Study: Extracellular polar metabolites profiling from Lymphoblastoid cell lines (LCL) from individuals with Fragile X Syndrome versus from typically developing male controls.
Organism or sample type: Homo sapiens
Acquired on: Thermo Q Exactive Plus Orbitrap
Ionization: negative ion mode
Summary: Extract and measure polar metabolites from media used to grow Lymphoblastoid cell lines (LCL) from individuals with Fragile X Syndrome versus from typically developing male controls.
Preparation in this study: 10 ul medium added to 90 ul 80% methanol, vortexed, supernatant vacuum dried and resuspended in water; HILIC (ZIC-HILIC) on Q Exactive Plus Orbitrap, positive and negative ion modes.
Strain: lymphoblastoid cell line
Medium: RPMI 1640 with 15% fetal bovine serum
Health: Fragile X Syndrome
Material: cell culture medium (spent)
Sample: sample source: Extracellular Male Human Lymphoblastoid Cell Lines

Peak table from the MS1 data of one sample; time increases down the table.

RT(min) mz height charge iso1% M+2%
9.56 119.024 1.5e5 - - -
9.56 96.958 1.2e5 - - -
9.56 201.077 1.0e5 - - -
9.56 176.927 1.0e5 - - -
9.56 146.054 7.8e4 - - -
9.56 176.046 7.7e4 - - -
9.56 134.071 7.7e4 - - -
9.56 118.003 5.5e4 - - -
9.56 97.057 4.5e4 - - -
9.56 308.058 4.5e4 - - -
9.56 126.018 4.4e4 - - -
9.58 175.062 2.8e5 - - -
9.58 189.077 2.2e5 - - -
9.58 144.056 1.8e5 - - -
9.58 146.071 1.6e5 - - -
9.58 216.088 1.4e5 - - -
9.58 610.800 1.3e5 1 6 -
9.58 135.055 1.0e5 - - -
9.58 119.060 9.9e4 - - -
9.58 156.056 8.4e4 - - -
9.58 89.013 8.1e4 - - -
9.58 172.051 7.8e4 - - -
9.58 243.100 7.7e4 - - -
9.58 162.077 7.7e4 - - -
9.58 142.040 7.3e4 - - -
9.58 191.093 6.9e4 - - -
9.58 169.051 6.6e4 - - -
9.58 170.046 6.4e4 - - -
9.58 586.854 5.9e4 - - -
9.58 203.057 5.5e4 - - -
9.58 298.858 5.3e4 - - -
9.58 193.072 5.2e4 - - -
9.58 115.029 5.1e4 - - -
9.61 88.039 3.7e5 - - -
9.61 196.950 2.5e5 - - -
9.61 178.939 2.2e5 - - -
9.61 184.062 1.3e5 - - -
9.61 188.057 1.0e5 - - -
9.61 276.861 8.6e4 - - -
9.61 200.093 8.6e4 - - -
9.61 316.869 8.4e4 - - -
9.61 164.082 8.4e4 - - -
9.61 174.066 8.2e4 - - -
9.61 136.961 7.9e4 - - -
9.61 136.948 7.5e4 - - -
9.61 199.073 6.0e4 - - -
9.61 170.899 5.9e4 - - -
9.61 95.060 4.7e4 - - -
9.61 390.900 2.4e5 - - -
9.61 398.886 7.8e4 - - -
9.63 334.880 3.8e5 - - -
9.63 107.024 3.2e5 - - -
9.63 80.962 2.2e5 - - -
9.63 160.051 2.0e5 - - -
9.63 436.828 1.8e5 - - -
9.63 116.024 1.5e5 - - -
9.63 138.066 1.4e5 - - -
9.63 164.046 1.1e5 - - -
9.63 152.045 1.1e5 - - -
9.63 196.062 8.8e4 - - -
9.63 133.059 8.3e4 - - -
9.63 183.067 7.9e4 - - -
9.63 155.035 7.8e4 - - -
9.63 120.019 7.7e4 - - -
9.63 174.078 7.6e4 - - -
9.63 199.062 7.3e4 - - -
9.63 137.046 7.1e4 - - -
9.63 229.084 6.9e4 - - -
9.63 223.073 6.7e4 - - -
9.63 259.022 6.0e4 - - -
9.63 158.035 5.9e4 - - -
9.63 205.072 5.9e4 - - -
9.63 246.099 5.0e4 - - -
9.63 101.034 4.9e4 - - -
9.63 652.757 4.6e4 - - -
9.63 149.035 4.3e4 - - -
9.66 132.029 3.4e5 1 8 -
9.66 118.950 1.7e5 - - -
9.66 78.960 1.7e5 - - -
9.66 96.938 1.1e5 - - -
9.66 131.045 7.8e4 - - -
9.66 416.842 6.3e4 - - -
9.66 78.935 6.3e4 - - -
9.66 137.939 5.2e4 - - -
9.68 71.012 1.9e5 - - -
9.68 534.805 1.2e5 - - -
9.68 181.071 1.1e5 - - -
9.68 488.878 1.1e5 - - -
9.68 595.145 7.5e4 - - -
9.68 510.860 6.9e4 - - -
9.68 333.059 6.8e4 1 27 -
9.68 168.990 5.0e4 - - -
9.68 118.050 5.0e4 - - -
9.70 96.972 2.2e5 - - -
9.70 238.977 1.3e5 - - -
9.70 72.992 8.5e4 - - -
9.70 230.996 5.7e4 - - -
9.70 180.066 5.1e4 - - -
9.70 221.060 4.7e4 - - -
9.70 632.783 4.6e4 - - -
9.73 78.955 1.2e5 - - -
9.73 135.944 1.0e5 - - -
9.73 96.976 8.1e4 - - -
9.73 143.034 5.9e4 - - -
9.73 165.018 5.2e4 - - -
9.75 412.882 3.3e5 - - -
9.75 159.029 9.8e4 - - -
9.75 532.843 9.6e4 - - -
9.75 412.870 8.0e4 1 26 26
9.75 250.856 5.4e4 - - -
9.75 245.125 5.2e4 - - -
9.75 232.939 4.9e4 - - -
9.75 231.006 4.7e4 - - -
9.75 96.999 4.6e4 - - -
9.78 423.161 2.5e5 1 18 -
9.78 125.023 2.4e5 - - -
9.78 225.061 1.9e5 - - -
9.78 196.884 9.7e4 - - -
9.78 312.172 6.5e4 1 9 -
9.78 630.819 4.7e4 - - -
9.78 263.003 4.6e4 - - -
9.78 262.011 8.2e4 - - -
9.80 96.959 2.4e5 - - -
9.80 339.200 1.6e5 1 19 -
9.80 277.033 1.5e5 - - -
9.80 141.018 1.3e5 - - -
9.80 99.007 1.1e5 - - -
9.80 297.153 9.3e4 1 22 -
9.80 401.069 9.0e4 1 12 7
9.80 437.177 6.6e4 1 20 -
9.80 239.077 5.1e4 - - -
9.80 299.015 7.1e4 - - -
9.82 198.892 3.6e5 - - -
9.82 311.169 2.8e5 - - -
9.82 434.864 1.4e5 - - -
9.82 180.882 1.1e5 - - -
9.82 201.037 6.8e4 - - -
9.82 138.018 5.5e4 - - -
9.82 169.097 5.3e4 - - -
9.82 494.000 5.0e4 - - -
9.82 223.073 4.6e4 - - -
9.83 409.146 1.0e5 - - -
9.85 236.902 2.6e5 - - -
9.85 176.889 1.9e5 - - -
9.85 265.148 1.1e5 - - -
9.85 170.996 8.9e4 - - -
9.85 96.973 8.5e4 - - -
9.85 354.839 8.4e4 1 26 -
9.85 177.040 6.4e4 - - -
9.85 97.028 6.2e4 - - -
9.87 174.946 2.4e5 - - -
9.87 278.981 1.9e5 - - -
9.87 182.996 1.1e5 - - -
9.87 96.965 8.2e4 - - -
9.87 314.880 5.2e4 - - -
9.89 133.051 3.9e5 - - -
9.89 175.062 2.6e5 - - -
9.89 198.078 2.2e5 - - -
9.89 160.051 1.9e5 - - -
9.89 184.062 1.4e5 - - -
9.89 214.073 1.3e5 - - -
9.89 158.046 1.1e5 - - -
9.89 174.066 1.0e5 - - -
9.89 156.056 9.8e4 - - -
9.89 228.089 9.0e4 - - -
9.89 120.019 8.9e4 - - -
9.89 196.062 8.5e4 - - -
9.89 183.067 8.4e4 - - -
9.89 155.035 8.2e4 - - -
9.89 161.082 8.0e4 - - -
9.89 178.061 7.3e4 - - -
9.89 158.035 7.3e4 - - -
9.89 199.062 7.2e4 - - -
9.89 174.078 7.2e4 - - -
9.89 142.040 7.1e4 - - -
9.89 212.094 6.9e4 - - -
9.89 211.073 6.6e4 - - -
9.89 230.104 6.5e4 - - -
9.89 158.071 6.2e4 - - -
9.89 205.072 6.2e4 - - -
9.89 241.084 6.1e4 - - -
9.89 138.030 6.0e4 - - -
9.89 162.077 5.8e4 - - -
9.89 199.073 5.7e4 - - -
9.89 224.094 5.7e4 - - -
9.89 232.084 5.0e4 - - -
9.89 240.089 5.0e4 - - -
9.89 253.084 4.9e4 - - -
9.89 176.082 4.3e4 - - -
9.92 152.985 2.7e5 - - -
9.92 135.029 2.2e5 - - -
9.92 134.893 1.9e5 - - -
9.92 220.976 8.3e4 - - -
9.92 294.825 4.7e4 - - -
9.92 232.046 1.9e5 - - -
9.97 157.013 1.0e5 - - -
9.99 88.039 3.2e5 - - -
9.99 289.104 2.8e5 1 14 -
9.99 221.030 9.0e4 - - -
9.99 170.899 4.5e4 - - -
